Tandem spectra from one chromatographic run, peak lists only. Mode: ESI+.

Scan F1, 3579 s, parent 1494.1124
> 605.5869 ... 29
> 606.5992 ... 38
> 720.7335 ... 26
> 721.6420 ... 20
> 734.6680 ... 21
> 746.6747 ... 73
> 747.6358 ... 100
> 748.6551 ... 34
> 772.6501 ... 26
> 773.6852 ... 26

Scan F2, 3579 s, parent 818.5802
> 183.9920 ... 12
> 185.0263 ... 3
> 186.0373 ... 3
> 633.6456 ... 66
> 635.5922 ... 3
> 677.7109 ... 4
> 759.5348 ... 100
> 760.3190 ... 2
> 775.6366 ... 4

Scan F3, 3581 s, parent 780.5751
> 95.0845 ... 18
> 121.0995 ... 13
> 146.9797 ... 100
> 184.0706 ... 43
> 293.2793 ... 17
> 387.2845 ... 20
> 388.2873 ... 35
> 389.2902 ... 29
> 391.3157 ... 28
> 721.5053 ... 40

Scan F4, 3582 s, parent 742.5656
> 95.0843 ... 10
> 109.0998 ... 7
> 146.9797 ... 9
> 184.0706 ... 75
> 306.3112 ... 9
> 339.2846 ... 100
> 353.3003 ... 68
> 390.2719 ... 10
> 404.2866 ... 15
> 683.4891 ... 8

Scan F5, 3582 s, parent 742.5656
> 184.0613 ... 56
> 404.0560 ... 17
> 449.2670 ... 8
> 459.3797 ... 15
> 502.4285 ... 8
> 674.6224 ... 16
> 683.6211 ... 100
> 685.0164 ... 9
> 724.6938 ... 13
> 729.2311 ... 5

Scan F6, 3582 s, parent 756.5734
> 146.9798 ... 19
> 184.0706 ... 87
> 363.2845 ... 59
> 364.2879 ... 100
> 365.2908 ... 54
> 391.3151 ... 19
> 392.3188 ... 35
> 393.3209 ... 22
> 551.5338 ... 23
> 697.5046 ... 61

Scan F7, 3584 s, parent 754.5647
> 93.0687 ... 5
> 95.0844 ... 10
> 109.0998 ... 6
> 121.0996 ... 5
> 294.3115 ... 9
> 363.2845 ... 100
> 364.2560 ... 5
> 365.3004 ... 7
> 391.3153 ... 39
> 392.2870 ... 19

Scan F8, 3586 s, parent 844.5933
> 335.2599 ... 8
> 502.9471 ... 10
> 576.3809 ... 8
> 661.6883 ... 9
> 703.6244 ... 46
> 704.2885 ... 8
> 746.5579 ... 13
> 755.7690 ... 8
> 785.5929 ... 100
> 801.6082 ... 36

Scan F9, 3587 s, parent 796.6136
> 184.0530 ... 100
> 510.6554 ... 2
> 655.6405 ... 19
> 736.6898 ... 2
> 737.6276 ... 19

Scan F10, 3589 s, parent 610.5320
> 149.0428 ... 23
> 221.0809 ... 36
> 239.0910 ... 14
> 281.0466 ... 20
> 283.2587 ... 31
> 285.0051 ... 42
> 299.0566 ... 21
> 355.0646 ... 100
> 400.9768 ... 11
> 415.0310 ... 10

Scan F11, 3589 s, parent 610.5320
> 281.0821 ... 10
> 283.3007 ... 24
> 311.2021 ... 8
> 355.1154 ... 100
> 371.0639 ... 5
> 456.2068 ... 2
> 577.3101 ... 5
> 592.7526 ... 6

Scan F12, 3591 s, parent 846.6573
> 184.0812 ... 57
> 562.4550 ... 8
> 705.5780 ... 100
> 723.6147 ... 9
> 724.4417 ... 9
> 786.5667 ... 13
> 787.6615 ... 46
> 802.6575 ... 14
> 803.7451 ... 87
> 804.6810 ... 9

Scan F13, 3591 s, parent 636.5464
> 95.0842 ... 14
> 184.0695 ... 13
> 283.2618 ... 11
> 309.2747 ... 13
> 332.2895 ... 7
> 337.2688 ... 67
> 339.2848 ... 100
> 457.9175 ... 7
> 476.7642 ... 7
> 601.5045 ... 22

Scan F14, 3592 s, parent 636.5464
> 263.2636 ... 2
> 283.3087 ... 7
> 309.3297 ... 9
> 337.3118 ... 37
> 339.3585 ... 36
> 341.3656 ... 2
> 409.3870 ... 3
> 601.5488 ... 98
> 618.7250 ... 13
> 619.5580 ... 100

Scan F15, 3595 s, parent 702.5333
> 339.2430 ... 28
> 364.2067 ... 100
> 390.2415 ... 4
> 392.3317 ... 4
> 684.5579 ... 15

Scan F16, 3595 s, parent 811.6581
> 184.0480 ... 41
> 605.5929 ... 7
> 629.0281 ... 5
> 629.6342 ... 13
> 649.6086 ... 4
> 752.7142 ... 13
> 753.5293 ... 100
> 754.1971 ... 3
> 778.0535 ... 3
> 794.9690 ... 4

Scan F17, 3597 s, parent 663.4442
> 439.1963 ... 14
> 495.2583 ... 100
> 551.3195 ... 71
> 607.3808 ... 20

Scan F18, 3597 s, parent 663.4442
> 551.3735 ... 12
> 607.3979 ... 100

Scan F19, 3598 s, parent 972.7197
> 628.7186 ... 17
> 629.6738 ... 46
> 630.7372 ... 100
> 646.6436 ... 21
> 647.7126 ... 28
> 648.7066 ... 92
> 808.8774 ... 12
> 809.8954 ... 11
> 810.7961 ... 49
> 954.7529 ... 44

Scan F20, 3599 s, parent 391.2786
> 91.0530 ... 7
> 93.0687 ... 15
> 95.0843 ... 24
> 107.0841 ... 11
> 109.0998 ... 14
> 121.0996 ... 12
> 135.1149 ... 9
> 149.0212 ... 100
> 292.2956 ... 17
> 293.2991 ... 29

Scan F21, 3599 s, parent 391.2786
> 95.1121 ... 20
> 107.0913 ... 17
> 135.1030 ... 24
> 159.2026 ... 12
> 173.1508 ... 31
> 177.1749 ... 18
> 187.1454 ... 13
> 219.2047 ... 21
> 294.3403 ... 100
> 299.3531 ... 39

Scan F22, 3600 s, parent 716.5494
> 95.0843 ... 4
> 121.0995 ... 3
> 135.1149 ... 4
> 184.0704 ... 17
> 280.2959 ... 6
> 325.2692 ... 35
> 339.2844 ... 100
> 353.3000 ... 15
> 378.2713 ... 16
> 392.2870 ... 5

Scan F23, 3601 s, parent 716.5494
> 184.0103 ... 5
> 325.2729 ... 7
> 339.2936 ... 23
> 353.3965 ... 3
> 364.2227 ... 14
> 378.2488 ... 100
> 392.2682 ... 40
> 406.2878 ... 2
> 575.4891 ... 3
> 698.5669 ... 24

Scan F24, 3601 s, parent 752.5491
> 208.1259 ... 5
> 224.0645 ... 3
> 313.2751 ... 9
> 327.0262 ... 3
> 347.1471 ... 5
> 413.3353 ... 5
> 469.2116 ... 6
> 627.6584 ... 50
> 628.6686 ... 100
> 654.5670 ... 13

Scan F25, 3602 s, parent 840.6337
> 184.0171 ... 100
> 532.4125 ... 4
> 541.2946 ... 4
> 633.7740 ... 3
> 654.9003 ... 9
> 655.6296 ... 3
> 695.6415 ... 2
> 717.8003 ... 5
> 823.6654 ... 2

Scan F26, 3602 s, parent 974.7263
> 632.8591 ... 33
> 648.6221 ... 10
> 650.7661 ... 14
> 792.9302 ... 13
> 810.8198 ... 20
> 812.6875 ... 14
> 894.1160 ... 10
> 914.8629 ... 8
> 956.8289 ... 100
> 957.8209 ... 34

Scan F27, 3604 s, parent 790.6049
> 184.0300 ... 100
> 185.0128 ... 37
> 186.0474 ... 17
> 605.5837 ... 59
> 606.5723 ... 2
> 649.6207 ... 3
> 731.5846 ... 3
> 747.6367 ... 3

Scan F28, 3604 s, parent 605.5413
> 149.1113 ... 7
> 247.2960 ... 18
> 249.2631 ... 7
> 265.2332 ... 100
> 266.1736 ... 8
> 267.2911 ... 36
> 321.3504 ... 12
> 341.3315 ... 44
> 531.6177 ... 18
> 587.7578 ... 7

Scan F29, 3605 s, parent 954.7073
> 252.2652 ... 17
> 264.2649 ... 100
> 265.2684 ... 9
> 282.2751 ... 16
> 614.6146 ... 4

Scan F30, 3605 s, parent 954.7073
> 264.2122 ... 47
> 366.3360 ... 2
> 600.6377 ... 6
> 612.6598 ... 100
> 614.6486 ... 17
> 630.6487 ... 94
> 792.7032 ... 11

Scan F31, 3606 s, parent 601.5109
> 95.0844 ... 62
> 97.1000 ... 21
> 109.0998 ... 44
> 121.0996 ... 28
> 123.1152 ... 25
> 135.1150 ... 22
> 149.1304 ... 16
> 263.2333 ... 19
> 545.4842 ... 18
> 601.5105 ... 100

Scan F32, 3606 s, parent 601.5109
> 245.2982 ... 21
> 252.2758 ... 40
> 263.3012 ... 55
> 265.2340 ... 52
> 319.2961 ... 51
> 339.4104 ... 18
> 509.5457 ... 54
> 527.6661 ... 100
> 545.6176 ... 46
> 583.6469 ... 34

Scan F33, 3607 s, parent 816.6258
> 183.9702 ... 100
> 184.9850 ... 23
> 186.1076 ... 11
> 482.4254 ... 3
> 631.6390 ... 4
> 757.6353 ... 4

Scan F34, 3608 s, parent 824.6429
> 183.9799 ... 100
> 184.9829 ... 13
> 186.0453 ... 5
> 639.7451 ... 4
> 641.6090 ... 4
> 681.8008 ... 8
> 682.7869 ... 12
> 683.6381 ... 85
> 765.5719 ... 24

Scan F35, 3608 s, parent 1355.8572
> 745.5172 ... 30
> 798.9286 ... 36
> 972.9136 ... 56
> 986.0892 ... 31
> 1064.8445 ... 38
> 1104.8092 ... 41
> 1152.8816 ... 39
> 1297.2892 ... 40
> 1338.1342 ... 100
> 1338.9666 ... 35

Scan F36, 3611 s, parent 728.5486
> 95.0844 ... 9
> 109.0998 ... 7
> 121.0996 ... 6
> 292.2957 ... 6
> 294.3116 ... 7
> 337.2693 ... 78
> 339.2847 ... 100
> 365.3002 ... 20
> 390.2718 ... 18
> 392.2871 ... 15

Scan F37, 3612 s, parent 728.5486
> 307.1443 ... 9
> 388.9044 ... 27
> 390.1618 ... 24
> 446.3644 ... 20
> 573.8167 ... 11
> 668.6515 ... 22
> 669.7993 ... 100
> 709.8114 ... 30
> 710.7368 ... 43

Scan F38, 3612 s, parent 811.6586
> 184.0152 ... 24
> 527.2823 ... 4
> 627.5209 ... 7
> 628.6136 ... 7
> 630.6854 ... 7
> 631.7356 ... 14
> 649.7049 ... 13
> 752.5709 ... 100
> 793.6963 ... 17
> 811.6630 ... 6

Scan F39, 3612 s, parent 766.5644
> 91.0530 ... 14
> 95.0843 ... 16
> 119.0840 ... 20
> 129.0529 ... 16
> 133.0993 ... 16
> 184.0705 ... 89
> 203.1763 ... 23
> 308.3269 ... 29
> 361.2688 ... 100
> 406.3025 ... 44

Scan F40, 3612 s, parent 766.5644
> 184.0753 ... 17
> 264.2505 ... 26
> 361.3084 ... 23
> 406.3918 ... 55
> 586.6366 ... 76
> 604.6071 ... 36
> 668.6541 ... 15
> 707.5494 ... 100
> 723.5353 ... 13
> 748.6366 ... 15

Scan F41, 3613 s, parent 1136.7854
> 498.4604 ... 71
> 630.7124 ... 43
> 650.7377 ... 56
> 827.8925 ... 32
> 868.6576 ... 41
> 974.8026 ... 44
> 1076.5818 ... 45
> 1078.8354 ... 35
> 1086.7407 ... 34
> 1118.8751 ... 100

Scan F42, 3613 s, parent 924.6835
> 506.3693 ... 38
> 534.4730 ... 20
> 611.7964 ... 43
> 714.7670 ... 44
> 759.6602 ... 100
> 841.8824 ... 53
> 863.8123 ... 49
> 879.6101 ... 47
> 893.5565 ... 32
> 906.0295 ... 83

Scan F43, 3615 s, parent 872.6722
> 184.0635 ... 61
> 464.4034 ... 50
> 563.7722 ... 26
> 631.7583 ... 23
> 731.8270 ... 37
> 812.8339 ... 28
> 813.6257 ... 100
> 829.6586 ... 36
> 854.8525 ... 72
> 855.7667 ... 50

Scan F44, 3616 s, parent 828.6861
> 488.3351 ... 57
> 490.2796 ... 64
> 491.0366 ... 97
> 548.4147 ... 47
> 666.7300 ... 100
> 730.7690 ... 60
> 769.5753 ... 99
> 770.2689 ... 49
> 807.4124 ... 52
> 810.8743 ... 60

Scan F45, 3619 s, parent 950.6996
> 493.3119 ... 31
> 576.3441 ... 25
> 612.7874 ... 25
> 743.7522 ... 26
> 768.9021 ... 41
> 827.6761 ... 62
> 890.5006 ... 58
> 931.8317 ... 100
> 933.0399 ... 43
> 941.2941 ... 45

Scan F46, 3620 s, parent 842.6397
> 183.9959 ... 100
> 185.0756 ... 44
> 186.1006 ... 20
> 508.5295 ... 18
> 657.6215 ... 22
> 719.6549 ... 14
> 783.2501 ... 27
> 783.8568 ... 30
> 787.4359 ... 42
> 824.7714 ... 14

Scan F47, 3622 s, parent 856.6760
> 184.0701 ... 100
> 506.5986 ... 21
> 517.2756 ... 23
> 593.6263 ... 54
> 685.5530 ... 42
> 711.7662 ... 38
> 712.7030 ... 29
> 797.7646 ... 79
> 838.7861 ... 27
> 840.2894 ... 44

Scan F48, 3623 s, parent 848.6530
> 184.0072 ... 100
> 510.3665 ... 2
> 665.5065 ... 9
> 695.9012 ... 4
> 707.6791 ... 30
> 758.9832 ... 4
> 788.6266 ... 3
> 789.6566 ... 29
> 805.3483 ... 4
> 830.4999 ... 5

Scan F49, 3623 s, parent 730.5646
> 95.0843 ... 8
> 97.0999 ... 6
> 121.0995 ... 6
> 184.0706 ... 40
> 294.3115 ... 10
> 339.2845 ... 100
> 340.2879 ... 6
> 364.2561 ... 8
> 367.3155 ... 47
> 392.2868 ... 15

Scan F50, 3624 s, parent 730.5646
> 377.0819 ... 11
> 392.3727 ... 14
> 439.2537 ... 19
> 561.9080 ... 16
> 569.0067 ... 13
> 607.6309 ... 29
> 656.2263 ... 10
> 675.3910 ... 100
> 713.0828 ... 27
> 715.4082 ... 27

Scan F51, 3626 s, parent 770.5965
> 166.0162 ... 3
> 184.0799 ... 100
> 464.4081 ... 5
> 506.4473 ... 3
> 587.5980 ... 4
> 711.5155 ... 43
> 752.3699 ... 3
> 761.5800 ... 12

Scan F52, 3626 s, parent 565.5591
> 281.2916 ... 24
> 282.2751 ... 97
> 299.3018 ... 39
> 309.3223 ... 24
> 310.3060 ... 100
> 327.3323 ... 36
> 565.5561 ... 2

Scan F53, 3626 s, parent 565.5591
> 281.2967 ... 100
> 282.2839 ... 17
> 309.3403 ... 91
> 327.3239 ... 18
> 505.4684 ... 2
> 547.7080 ... 25
> 548.6611 ... 3

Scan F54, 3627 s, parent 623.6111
> 239.0782 ... 5
> 273.2716 ... 5
> 300.2969 ... 13
> 301.3033 ... 6
> 310.2457 ... 5
> 353.3758 ... 7
> 367.3571 ... 5
> 567.4135 ... 11
> 588.9383 ... 5
> 605.6749 ... 100

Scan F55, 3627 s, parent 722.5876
> 124.9981 ... 3
> 184.0705 ... 100
> 185.0741 ... 26
> 186.0748 ... 10

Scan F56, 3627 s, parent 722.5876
> 184.0550 ... 100
> 185.0139 ... 13
> 576.7034 ... 12
> 577.6659 ... 57
> 593.8556 ... 14
> 599.6039 ... 69
> 622.6600 ... 16
> 695.0281 ... 11
> 696.2850 ... 11
> 703.7983 ... 16

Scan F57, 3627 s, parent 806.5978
> 95.0844 ... 9
> 121.0993 ... 6
> 146.9798 ... 24
> 184.0706 ... 88
> 185.0739 ... 10
> 292.2960 ... 12
> 389.2999 ... 9
> 390.2719 ... 23
> 417.3307 ... 100
> 747.5194 ... 13

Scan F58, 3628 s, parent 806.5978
> 390.3024 ... 90
> 417.3116 ... 22
> 623.6224 ... 9
> 626.5862 ... 15
> 628.6002 ... 10
> 644.6960 ... 8
> 665.6136 ... 9
> 747.7070 ... 100
> 763.6976 ... 7
> 788.6906 ... 9

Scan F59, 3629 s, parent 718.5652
> 184.0535 ... 100
> 321.3090 ... 5
> 419.3221 ... 4
> 420.4762 ... 7
> 478.3787 ... 21
> 523.5578 ... 3
> 535.7029 ... 5
> 577.7384 ... 7
> 621.5430 ... 4
> 631.5970 ... 5

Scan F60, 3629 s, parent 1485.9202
> 718.6257 ... 36
> 720.5815 ... 55
> 731.4847 ... 38
> 732.7782 ... 58
> 739.6519 ... 38
> 781.6967 ... 100
> 782.7101 ... 81
> 796.8038 ... 41
> 948.8555 ... 62
> 1467.9940 ... 78

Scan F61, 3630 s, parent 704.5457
> 95.0843 ... 4
> 109.0997 ... 4
> 184.0705 ... 41
> 185.0741 ... 5
> 257.2438 ... 6
> 294.3114 ... 9
> 313.2691 ... 100
> 340.2877 ... 4
> 341.2999 ... 9
> 392.2869 ... 15

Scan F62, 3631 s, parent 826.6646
> 184.0167 ... 100
> 185.0487 ... 19
> 186.1568 ... 8
> 641.7842 ... 23
> 643.6090 ... 5
> 685.6344 ... 18
> 767.6348 ... 60
> 797.0857 ... 4
> 808.7489 ... 6
> 826.6643 ... 39

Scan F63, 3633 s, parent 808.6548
> 146.9796 ... 4
> 184.0705 ... 13
> 252.2650 ... 20
> 264.2646 ... 100
> 282.2750 ... 10
> 616.5933 ... 3
> 628.5932 ... 13
> 630.6086 ... 6
> 646.6041 ... 3
> 749.5356 ... 3

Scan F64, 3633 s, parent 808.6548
> 264.2955 ... 2
> 616.6215 ... 6
> 628.6265 ... 100
> 629.2959 ... 2
> 630.6162 ... 11
> 646.6342 ... 42

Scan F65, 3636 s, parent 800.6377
> 184.0173 ... 100
> 185.0250 ... 27
> 186.0578 ... 8
> 617.7399 ... 3
> 659.6780 ... 6
> 741.6158 ... 5
> 757.6619 ... 10
> 782.7753 ... 3

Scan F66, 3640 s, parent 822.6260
> 184.0175 ... 100
> 508.4488 ... 3
> 554.4041 ... 9
> 681.6102 ... 5
> 762.6282 ... 2
> 763.6099 ... 9

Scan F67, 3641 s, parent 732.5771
> 184.0705 ... 100
> 339.2845 ... 4
> 340.2880 ... 6
> 341.2911 ... 4
> 364.2561 ... 3
> 365.2596 ... 4
> 367.3156 ... 14
> 368.3188 ... 25
> 369.3220 ... 17

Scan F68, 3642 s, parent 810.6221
> 618.7775 ... 6
> 628.6338 ... 11
> 629.7128 ... 32
> 630.6362 ... 100
> 631.6873 ... 3
> 632.6863 ... 12
> 646.6842 ... 4
> 647.7137 ... 14
> 648.6667 ... 40
> 751.5975 ... 8

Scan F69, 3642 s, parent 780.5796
> 93.0688 ... 4
> 95.0842 ... 4
> 105.0684 ... 3
> 107.0840 ... 4
> 119.0837 ... 3
> 121.0995 ... 5
> 133.0991 ... 3
> 294.3111 ... 13
> 389.2991 ... 100
> 392.2861 ... 19

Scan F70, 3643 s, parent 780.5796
> 389.3143 ... 36
> 392.2750 ... 100
> 762.6447 ... 20

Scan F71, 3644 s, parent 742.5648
> 184.0705 ... 90
> 259.2382 ... 15
> 337.2689 ... 24
> 339.2844 ... 11
> 351.2843 ... 100
> 365.3000 ... 38
> 379.3151 ... 32
> 392.2868 ... 25
> 601.5092 ... 9
> 683.4878 ... 18

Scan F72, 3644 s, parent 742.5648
> 184.0521 ... 48
> 350.2944 ... 13
> 392.4470 ... 11
> 460.3611 ... 22
> 474.3825 ... 8
> 682.3463 ... 11
> 683.5587 ... 100
> 699.5432 ... 10
> 724.7533 ... 38
> 732.8104 ... 14

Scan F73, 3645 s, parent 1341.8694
> 594.4719 ... 16
> 612.6255 ... 15
> 769.8647 ... 26
> 786.6512 ... 16
> 796.7997 ... 23
> 953.6686 ... 26
> 1117.7401 ... 16
> 1137.0466 ... 22
> 1254.0743 ... 21
> 1323.8466 ... 100

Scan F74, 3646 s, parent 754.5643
> 93.0687 ... 10
> 95.0843 ... 11
> 121.0995 ... 11
> 129.0529 ... 10
> 205.1920 ... 11
> 271.2382 ... 17
> 294.3116 ... 15
> 363.2844 ... 100
> 391.3153 ... 10
> 392.2870 ... 33

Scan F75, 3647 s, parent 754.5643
> 363.2665 ... 25
> 364.2630 ... 6
> 392.2951 ... 100
> 393.3481 ... 3
> 613.6036 ... 6
> 710.5616 ... 19
> 711.5454 ... 7
> 736.5966 ... 15

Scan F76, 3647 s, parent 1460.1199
> 339.3673 ... 4
> 364.2609 ... 17
> 367.2927 ... 10
> 392.2656 ... 22
> 589.6016 ... 12
> 729.7911 ... 3
> 730.5898 ... 100
> 952.9469 ... 14
> 980.3599 ... 4
> 980.9651 ... 9

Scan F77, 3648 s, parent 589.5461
> 93.0687 ... 50
> 95.0843 ... 100
> 97.0636 ... 33
> 97.0999 ... 40
> 107.0841 ... 39
> 109.0997 ... 55
> 121.0995 ... 57
> 135.1149 ... 54
> 279.2641 ... 36
> 307.2948 ... 27

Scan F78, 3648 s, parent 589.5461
> 252.2692 ... 38
> 279.2250 ... 53
> 307.2519 ... 82
> 349.1726 ... 17
> 356.3523 ... 19
> 515.7185 ... 18
> 543.5567 ... 38
> 571.6536 ... 100
> 572.6879 ... 47
> 587.5375 ... 18

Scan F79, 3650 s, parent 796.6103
> 184.1093 ... 87
> 532.4363 ... 5
> 588.5656 ... 5
> 605.5088 ... 6
> 616.6947 ... 72
> 634.8224 ... 10
> 672.7925 ... 9
> 673.6542 ... 7
> 736.6465 ... 18
> 737.6654 ... 100

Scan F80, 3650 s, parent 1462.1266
> 364.3936 ... 10
> 392.3585 ... 33
> 393.3527 ... 18
> 589.7808 ... 13
> 590.6495 ... 17
> 730.5088 ... 47
> 731.6045 ... 100
> 732.6019 ... 43
> 954.8606 ... 12
> 982.9366 ... 21

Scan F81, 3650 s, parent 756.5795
> 95.0843 ... 7
> 97.0999 ... 5
> 109.0997 ... 5
> 121.0995 ... 4
> 135.1149 ... 4
> 184.0705 ... 6
> 292.2956 ... 8
> 339.2845 ... 14
> 367.3154 ... 100
> 390.2714 ... 17

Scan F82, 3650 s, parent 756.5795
> 184.0357 ... 16
> 367.3167 ... 24
> 392.4379 ... 35
> 414.3933 ... 21
> 460.4420 ... 15
> 615.6823 ... 19
> 696.6586 ... 40
> 697.5299 ... 36
> 712.6514 ... 100
> 737.6383 ... 49

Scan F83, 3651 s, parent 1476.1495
> 392.3286 ... 18
> 605.6978 ... 100
> 704.5878 ... 33
> 730.6024 ... 38
> 744.8849 ... 19
> 746.6241 ... 86
> 772.9000 ... 50
> 773.6851 ... 19
> 955.8693 ... 19
> 996.7855 ... 19

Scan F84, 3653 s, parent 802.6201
> 164.0580 ... 3
> 184.0656 ... 100
> 312.2332 ... 3
> 386.2932 ... 3
> 509.3647 ... 3
> 538.3900 ... 3
> 661.6864 ... 10
> 679.8236 ... 4
> 759.6610 ... 37
> 784.8278 ... 5

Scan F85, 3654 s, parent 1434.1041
> 339.1922 ... 6
> 392.2879 ... 39
> 563.6477 ... 9
> 589.6616 ... 22
> 704.8038 ... 40
> 730.6506 ... 100
> 926.8381 ... 8
> 954.9757 ... 13
> 981.0515 ... 21
> 1362.7651 ... 5

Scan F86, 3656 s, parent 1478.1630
> 605.7063 ... 31
> 606.6175 ... 47
> 706.6545 ... 75
> 732.6271 ... 42
> 746.7438 ... 100
> 747.7303 ... 36
> 748.7129 ... 48
> 760.6298 ... 83
> 772.6724 ... 69
> 786.6377 ... 40

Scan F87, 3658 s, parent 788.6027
> 184.0756 ... 100
> 320.2063 ... 4
> 420.3147 ... 2
> 532.6078 ... 2
> 603.5850 ... 11
> 647.8469 ... 5
> 729.5629 ... 3
> 730.7411 ... 2

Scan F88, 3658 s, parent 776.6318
> 124.9980 ... 3
> 184.0705 ... 100
> 185.0740 ... 22
> 186.0748 ... 11

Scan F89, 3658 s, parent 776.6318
> 184.0174 ... 100
> 185.0009 ... 30
> 186.0617 ... 15
> 652.7068 ... 3
> 733.6226 ... 3

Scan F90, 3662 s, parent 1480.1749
> 720.6501 ... 45
> 732.4652 ... 69
> 734.0862 ... 35
> 734.7073 ... 91
> 746.6830 ... 57
> 748.6846 ... 100
> 760.7458 ... 77
> 773.8694 ... 23
> 774.8184 ... 40
> 872.1077 ... 21

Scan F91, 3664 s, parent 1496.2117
> 746.6599 ... 14
> 747.6991 ... 16
> 748.6782 ... 100
> 749.6783 ... 19
> 750.6388 ... 3
> 761.6646 ... 3
> 762.6682 ... 16
> 763.7642 ... 3
> 931.7043 ... 9
> 1437.3787 ... 2

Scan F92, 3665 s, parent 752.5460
> 120.9644 ... 12
> 164.0060 ... 30
> 184.0705 ... 100
> 185.0741 ... 37
> 186.0748 ... 30
> 307.2950 ... 7
> 589.5464 ... 11
> 611.5284 ... 8
> 709.5042 ... 46
> 752.5454 ... 14

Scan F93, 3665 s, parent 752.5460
> 184.0796 ... 26
> 185.0495 ... 15
> 185.9859 ... 7
> 386.3037 ... 2
> 414.3185 ... 16
> 459.3315 ... 4
> 589.6133 ... 5
> 611.5956 ... 3
> 629.5909 ... 7
> 709.5409 ... 100

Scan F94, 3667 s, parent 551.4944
> 95.0843 ... 44
> 97.0999 ... 13
> 109.0997 ... 32
> 111.1152 ... 5
> 123.1151 ... 19
> 137.1305 ... 9
> 151.1460 ... 4
> 221.2227 ... 5
> 239.2332 ... 26
> 551.4946 ... 100

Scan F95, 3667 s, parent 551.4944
> 123.1118 ... 3
> 137.0714 ... 3
> 139.1462 ... 2
> 239.1651 ... 56
> 240.2683 ... 8
> 439.0662 ... 3
> 495.3539 ... 100
> 496.5457 ... 9

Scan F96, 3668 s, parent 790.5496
> 184.0295 ... 100
> 311.2847 ... 5
> 506.3634 ... 17
> 526.9070 ... 11
> 591.7732 ... 8
> 605.7087 ... 11
> 607.8241 ... 15
> 692.5914 ... 9
> 747.6241 ... 94
> 780.3870 ... 10

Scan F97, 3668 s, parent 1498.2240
> 748.6716 ... 84
> 749.6438 ... 100
> 750.6785 ... 18
> 762.6617 ... 15
> 763.7020 ... 12
> 764.7501 ... 2
> 931.7358 ... 9
> 932.7858 ... 7
> 933.8094 ... 3
> 1438.4327 ... 8

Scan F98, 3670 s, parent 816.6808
> 124.9980 ... 3
> 184.0705 ... 100
> 185.0740 ... 24
> 186.0748 ... 13

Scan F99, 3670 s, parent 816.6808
> 184.0059 ... 100
> 185.0263 ... 32
> 186.0780 ... 23
> 631.6695 ... 4
> 757.5818 ... 4
> 798.7598 ... 32

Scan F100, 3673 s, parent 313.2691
> 95.0843 ... 34
> 97.0999 ... 10
> 103.0740 ... 5
> 109.0997 ... 20
> 117.0895 ... 3
> 123.1152 ... 11
> 137.1306 ... 4
> 239.2335 ... 6
> 257.2438 ... 21
> 313.2692 ... 100

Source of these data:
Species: Homo sapiens
Mass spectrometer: LTQ Orbitrap Velos
Sample: strain: Calu-3; material: cultured lung cells, lipid extract; treatment: pandemic H1N1 influenza virus (Cal04); method: lipidomics LC-MS/MS, positive mode, C18 column, LTQ Orbitrap Velos; extract: MPLEx chloroform/methanol, organic phase (lipids); time: 24 h
Title: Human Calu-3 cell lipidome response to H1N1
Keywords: omics, lipidomics, H7N9
